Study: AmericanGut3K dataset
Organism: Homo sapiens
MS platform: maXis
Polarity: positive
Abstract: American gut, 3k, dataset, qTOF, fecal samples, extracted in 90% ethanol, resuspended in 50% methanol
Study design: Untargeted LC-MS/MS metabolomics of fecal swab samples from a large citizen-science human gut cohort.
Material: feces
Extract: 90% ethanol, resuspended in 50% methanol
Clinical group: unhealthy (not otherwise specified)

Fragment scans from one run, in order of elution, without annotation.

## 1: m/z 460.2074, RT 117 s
[
[83.0897, 69]
[144.0681, 72]
[148.0387, 115]
[189.0870, 999]
[218.0011, 74]
[227.0726, 101]
[272.1227, 84]
[284.1175, 185]
[438.9648, 72]
[460.2075, 276]
]

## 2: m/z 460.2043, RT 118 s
[
[119.0156, 68]
[189.0881, 999]
[208.0770, 68]
[272.1218, 116]
[284.1222, 75]
[299.1932, 78]
[365.0761, 73]
[375.9540, 68]
[457.6505, 78]
[460.2056, 157]
]

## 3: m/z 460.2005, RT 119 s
[
[116.0734, 208]
[189.0883, 999]
[190.0862, 175]
[191.0838, 120]
[244.1261, 130]
[254.0484, 104]
[283.8984, 117]
[284.1280, 162]
[288.1530, 152]
[360.1063, 97]
]

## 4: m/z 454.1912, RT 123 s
[
[186.9570, 133]
[189.0887, 393]
[198.0988, 171]
[236.0948, 178]
[266.1158, 315]
[286.1397, 373]
[333.1550, 137]
[379.1652, 144]
[438.1858, 130]
[454.1934, 999]
]

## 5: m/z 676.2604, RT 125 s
[
[166.0520, 138]
[199.1075, 220]
[244.0928, 154]
[263.1058, 559]
[369.1768, 180]
[397.1769, 114]
[433.1735, 950]
[434.1754, 366]
[474.5261, 100]
[676.2567, 999]
]

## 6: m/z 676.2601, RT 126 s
[
[166.0554, 51]
[199.1087, 80]
[202.1173, 49]
[216.0935, 46]
[263.1035, 202]
[320.1284, 77]
[433.1753, 488]
[434.1776, 121]
[435.1691, 49]
[676.2610, 999]
]

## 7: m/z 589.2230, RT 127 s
[
[210.0556, 35]
[304.1504, 120]
[306.1031, 999]
[307.1091, 202]
[308.1093, 33]
[558.0205, 37]
[587.2434, 38]
]

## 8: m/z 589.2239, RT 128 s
[
[143.1213, 31]
[229.1262, 34]
[266.9304, 33]
[304.1522, 120]
[306.1049, 999]
[307.1104, 216]
[558.0131, 45]
[586.0480, 70]
[589.2233, 75]
]

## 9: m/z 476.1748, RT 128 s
[
[86.0979, 114]
[101.0736, 43]
[173.0575, 54]
[211.0704, 56]
[306.1070, 54]
[373.1585, 54]
[401.1401, 52]
[419.1476, 97]
[457.1964, 49]
[476.1773, 999]
]

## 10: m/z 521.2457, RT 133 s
[
[174.0754, 210]
[189.0876, 999]
[221.1290, 249]
[249.1206, 184]
[251.1394, 186]
[269.1495, 295]
[279.1350, 207]
[287.1591, 159]
[437.1991, 275]
[467.2130, 161]
]

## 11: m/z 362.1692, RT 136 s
[
[86.0585, 142]
[127.0860, 95]
[171.0772, 244]
[189.0870, 999]
[190.0907, 136]
[205.0972, 104]
[211.1063, 97]
[268.1306, 557]
[286.1356, 242]
[362.1718, 181]
]

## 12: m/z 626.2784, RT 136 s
[
[187.1085, 101]
[357.1759, 81]
[393.9733, 44]
[454.2272, 207]
[455.2346, 46]
[541.0078, 54]
[622.0202, 64]
[623.0325, 999]
[624.0363, 228]
[626.2786, 486]
]

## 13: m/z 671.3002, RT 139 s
[
[155.0818, 67]
[171.0775, 120]
[173.0919, 326]
[228.0995, 101]
[230.1132, 162]
[286.1386, 44]
[400.1830, 837]
[401.1830, 103]
[499.2136, 97]
[671.3000, 999]
]

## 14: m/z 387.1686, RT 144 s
[
[124.0770, 128]
[125.0065, 97]
[176.0479, 344]
[220.0961, 141]
[224.1000, 95]
[253.0985, 111]
[315.1486, 999]
[316.1500, 257]
[317.1590, 84]
[322.1588, 83]
]

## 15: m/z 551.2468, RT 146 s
[
[165.1015, 279]
[189.0872, 368]
[263.1088, 372]
[266.1132, 267]
[286.1383, 517]
[287.1433, 260]
[320.1247, 254]
[383.1884, 607]
[436.1786, 813]
[551.2465, 999]
]

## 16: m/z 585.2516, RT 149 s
[
[86.0983, 82]
[189.0862, 999]
[190.0881, 180]
[209.0562, 84]
[300.1567, 54]
[372.1417, 70]
[383.1620, 57]
[397.1671, 248]
[435.1830, 49]
[558.0168, 91]
]

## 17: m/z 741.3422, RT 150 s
[
[143.0776, 123]
[171.0785, 418]
[189.0871, 328]
[207.0533, 112]
[286.1413, 772]
[343.1613, 128]
[456.2092, 904]
[737.7899, 176]
[739.3256, 110]
[741.3416, 999]
]

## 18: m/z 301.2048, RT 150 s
[
[89.0594, 294]
[133.0865, 279]
[177.1134, 77]
[239.1510, 43]
[283.1755, 999]
[284.1799, 70]
]

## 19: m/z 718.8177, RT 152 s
[
[171.0755, 387]
[177.0966, 227]
[189.0872, 542]
[286.1409, 991]
[365.1817, 172]
[456.2108, 327]
[470.1906, 172]
[642.2493, 172]
[716.2928, 191]
[718.8209, 999]
]

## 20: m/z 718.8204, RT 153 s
[
[171.0775, 496]
[189.0868, 824]
[268.1314, 258]
[286.1479, 698]
[456.2011, 632]
[457.2053, 261]
[634.2620, 258]
[641.2657, 268]
[711.3008, 245]
[718.8237, 999]
]

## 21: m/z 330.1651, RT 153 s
[
[86.0974, 149]
[132.0658, 999]
[133.0712, 82]
[138.0953, 48]
[176.0495, 113]
[199.1111, 45]
[237.0997, 61]
[289.1184, 52]
[311.1283, 83]
[312.1620, 61]
]

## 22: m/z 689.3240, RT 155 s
[
[173.0922, 174]
[252.1388, 176]
[266.1137, 276]
[270.1430, 999]
[363.1638, 282]
[392.1960, 298]
[420.1851, 254]
[424.2230, 192]
[521.2715, 240]
[689.3289, 959]
]

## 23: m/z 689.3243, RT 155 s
[
[173.0920, 170]
[266.1138, 229]
[270.1433, 816]
[271.1463, 151]
[363.1704, 88]
[420.1866, 165]
[424.2202, 103]
[517.2428, 147]
[521.2681, 400]
[689.3259, 999]
]

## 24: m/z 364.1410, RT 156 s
[
[132.0650, 62]
[144.0651, 76]
[218.0922, 61]
[257.1170, 52]
[287.1019, 47]
[294.1075, 61]
[313.1365, 56]
[327.1302, 59]
[346.1377, 48]
[364.1390, 999]
]

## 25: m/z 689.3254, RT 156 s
[
[173.0933, 182]
[266.1118, 292]
[270.1442, 999]
[271.1472, 153]
[335.1709, 114]
[392.1939, 116]
[420.1866, 176]
[517.2391, 91]
[521.2722, 195]
[689.3262, 969]
]

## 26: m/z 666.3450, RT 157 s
[
[155.0819, 100]
[171.0771, 188]
[183.1481, 93]
[229.1176, 109]
[286.1413, 59]
[353.2163, 155]
[381.2182, 66]
[438.2345, 64]
[439.2357, 90]
[666.3450, 999]
]

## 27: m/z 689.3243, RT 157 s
[
[173.0929, 408]
[266.1147, 319]
[270.1467, 980]
[335.1711, 143]
[392.1905, 187]
[420.1913, 227]
[424.2145, 180]
[521.2756, 236]
[522.2773, 129]
[689.3261, 999]
]

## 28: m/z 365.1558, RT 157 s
[
[235.0716, 31]
[305.1591, 109]
[363.1636, 999]
[365.1559, 592]
]

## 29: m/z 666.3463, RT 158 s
[
[155.0808, 35]
[171.0762, 69]
[183.1477, 37]
[229.1172, 105]
[286.1396, 62]
[353.2173, 76]
[381.2187, 48]
[410.2313, 34]
[438.2354, 83]
[666.3480, 999]
]

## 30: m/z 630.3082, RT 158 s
[
[127.0851, 165]
[155.0809, 98]
[215.1384, 551]
[232.0923, 97]
[242.0770, 230]
[260.0803, 123]
[272.1590, 232]
[388.1839, 99]
[416.1806, 134]
[630.3112, 999]
]

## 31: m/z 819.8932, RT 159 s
[
[171.0774, 106]
[268.1286, 177]
[317.1432, 161]
[414.1973, 360]
[424.2215, 242]
[521.2825, 106]
[681.3198, 123]
[691.3471, 179]
[816.3835, 248]
[819.8929, 999]
]

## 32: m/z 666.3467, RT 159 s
[
[171.0747, 124]
[183.1472, 86]
[229.1151, 83]
[353.2145, 115]
[381.2032, 57]
[382.2182, 61]
[410.2407, 211]
[438.2294, 68]
[559.5856, 88]
[666.3438, 999]
]

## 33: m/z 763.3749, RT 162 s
[
[203.1036, 389]
[251.1057, 190]
[268.1308, 172]
[300.1556, 816]
[304.0717, 153]
[325.1491, 184]
[367.2012, 236]
[424.2155, 218]
[738.3528, 153]
[763.3707, 999]
]

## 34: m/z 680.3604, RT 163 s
[
[157.0975, 130]
[183.1530, 76]
[185.0910, 390]
[229.1183, 542]
[282.1450, 221]
[286.1380, 113]
[367.2306, 95]
[395.2295, 74]
[452.2502, 175]
[680.3640, 999]
]

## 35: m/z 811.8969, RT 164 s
[
[171.0734, 232]
[268.1314, 138]
[367.1921, 127]
[414.2018, 223]
[424.2228, 197]
[522.2674, 122]
[533.2713, 141]
[535.2545, 150]
[691.3369, 120]
[811.8996, 999]
]

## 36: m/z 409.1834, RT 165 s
[
[163.0187, 43]
[196.1360, 40]
[323.1871, 35]
[349.1823, 121]
[371.2232, 41]
[407.1886, 999]
[407.2492, 55]
[409.1842, 999]
]

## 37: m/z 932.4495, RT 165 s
[
[226.1203, 186]
[268.1307, 193]
[317.1411, 262]
[325.1891, 562]
[382.2060, 172]
[414.1988, 694]
[535.2470, 196]
[584.2708, 306]
[681.3212, 214]
[932.4443, 999]
]

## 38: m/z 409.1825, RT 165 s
[
[349.1821, 147]
[407.1875, 999]
[409.1852, 227]
]

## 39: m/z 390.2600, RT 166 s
[
[89.0601, 381]
[133.0853, 326]
[177.1124, 203]
[221.1377, 51]
[283.1761, 37]
[327.2006, 48]
[371.2277, 999]
[372.2300, 255]
[373.2354, 59]
[388.2546, 161]
]

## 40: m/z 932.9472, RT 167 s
[
[171.0741, 299]
[211.1071, 239]
[268.1340, 217]
[300.1549, 266]
[325.1851, 737]
[354.2088, 202]
[414.2011, 549]
[440.2137, 221]
[535.2490, 270]
[932.9468, 999]
]

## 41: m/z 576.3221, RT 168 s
[
[187.1059, 55]
[315.1502, 108]
[384.1388, 45]
[482.2597, 44]
[507.2071, 43]
[530.3123, 57]
[531.3390, 56]
[560.2236, 44]
[568.3068, 56]
[576.3245, 999]
]

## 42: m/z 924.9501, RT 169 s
[
[155.0815, 256]
[171.0792, 321]
[203.1054, 218]
[317.1540, 442]
[382.2050, 232]
[414.1970, 418]
[415.2109, 318]
[916.4610, 259]
[921.9954, 557]
[924.9521, 999]
]

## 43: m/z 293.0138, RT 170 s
[
[87.0452, 63]
[150.0642, 60]
[173.9300, 79]
[211.0320, 61]
[219.1368, 56]
[237.9456, 58]
[247.1051, 56]
[267.2447, 65]
[270.1710, 65]
[293.0146, 999]
]

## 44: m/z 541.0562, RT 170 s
[
[156.0108, 485]
[157.0146, 51]
[271.0316, 999]
[272.0343, 131]
[273.0267, 53]
]

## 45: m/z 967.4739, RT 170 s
[
[171.0759, 110]
[183.1502, 107]
[245.1113, 99]
[353.2189, 183]
[381.2125, 125]
[438.2339, 130]
[666.3522, 84]
[682.3422, 283]
[683.3464, 101]
[967.4733, 999]
]

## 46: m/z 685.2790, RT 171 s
[
[89.0603, 179]
[133.0847, 250]
[156.0124, 67]
[177.1118, 68]
[271.0328, 114]
[327.2034, 42]
[415.2548, 999]
[416.2575, 224]
]

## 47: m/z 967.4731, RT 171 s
[
[171.0767, 125]
[245.1138, 89]
[353.2175, 153]
[381.2125, 108]
[438.2362, 73]
[666.3480, 80]
[682.3422, 278]
[683.3437, 88]
[723.3701, 80]
[967.4733, 999]
]

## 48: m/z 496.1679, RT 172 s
[
[131.0639, 245]
[137.0837, 908]
[138.0883, 196]
[223.0897, 230]
[268.1474, 458]
[280.1092, 166]
[312.0860, 369]
[315.1484, 999]
[316.1503, 143]
[496.1678, 366]
]

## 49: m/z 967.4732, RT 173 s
[
[171.0767, 191]
[183.1488, 188]
[245.1159, 173]
[353.2175, 155]
[381.2126, 217]
[438.2321, 162]
[682.3400, 519]
[683.3400, 148]
[723.3651, 156]
[967.4727, 999]
]

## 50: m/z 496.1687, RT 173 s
[
[130.0549, 160]
[131.0637, 217]
[137.0830, 756]
[138.0899, 164]
[223.0906, 240]
[268.1476, 170]
[280.1104, 154]
[312.0848, 179]
[315.1484, 999]
[496.1684, 395]
]

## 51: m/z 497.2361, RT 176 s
[
[131.0616, 11]
[137.0813, 17]
[155.0840, 18]
[162.0586, 10]
[215.1388, 12]
[313.0815, 20]
[315.1507, 35]
[495.2394, 28]
[495.2771, 10]
[497.2354, 999]
]

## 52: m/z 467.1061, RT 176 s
[
[161.0654, 60]
[198.0934, 125]
[199.0168, 167]
[249.1135, 195]
[271.0928, 55]
[291.0741, 263]
[407.1838, 224]
[465.1942, 999]
[465.2922, 71]
[467.1111, 981]
]

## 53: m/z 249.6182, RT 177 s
[
[89.0608, 95]
[139.0504, 181]
[145.0152, 95]
[161.0651, 259]
[163.0333, 136]
[183.0791, 180]
[205.0937, 484]
[207.0547, 441]
[227.1050, 999]
[233.0701, 234]
]

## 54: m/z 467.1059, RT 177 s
[
[131.0872, 101]
[175.0500, 88]
[249.0895, 125]
[249.1136, 97]
[291.0702, 425]
[371.6605, 90]
[379.0735, 130]
[407.1914, 185]
[465.2021, 508]
[467.1080, 999]
]

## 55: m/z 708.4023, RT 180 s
[
[89.0602, 127]
[133.0871, 122]
[175.1000, 77]
[458.6878, 55]
[547.3392, 50]
[567.3086, 54]
[613.3375, 77]
[662.4122, 62]
[697.2980, 58]
[708.4023, 999]
]

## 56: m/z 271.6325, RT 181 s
[
[183.0798, 204]
[189.0431, 200]
[196.0864, 187]
[205.0918, 183]
[207.0542, 276]
[218.1017, 165]
[227.1067, 241]
[233.0703, 294]
[249.1177, 999]
[251.0806, 203]
]

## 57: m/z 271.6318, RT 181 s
[
[161.0653, 214]
[163.0283, 283]
[183.0801, 268]
[189.0438, 300]
[205.0911, 251]
[207.0553, 385]
[227.1043, 221]
[233.0692, 457]
[249.1180, 999]
[251.0803, 294]
]

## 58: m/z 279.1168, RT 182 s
[
[86.0968, 128]
[138.0310, 191]
[147.0373, 269]
[160.0483, 177]
[182.0595, 141]
[204.0711, 99]
[226.0808, 313]
[235.0939, 139]
[249.0415, 208]
[279.1188, 999]
]

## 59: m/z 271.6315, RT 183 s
[
[145.0164, 201]
[161.0659, 175]
[163.0265, 176]
[183.0796, 172]
[205.0924, 252]
[207.0526, 411]
[227.1055, 379]
[233.0683, 406]
[249.1163, 999]
[251.0810, 320]
]

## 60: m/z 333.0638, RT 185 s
[
[124.0504, 58]
[203.0369, 97]
[259.0265, 469]
[260.0288, 62]
[261.0242, 110]
[276.0303, 73]
[291.0536, 870]
[292.0573, 124]
[293.0518, 162]
[333.0635, 999]
]
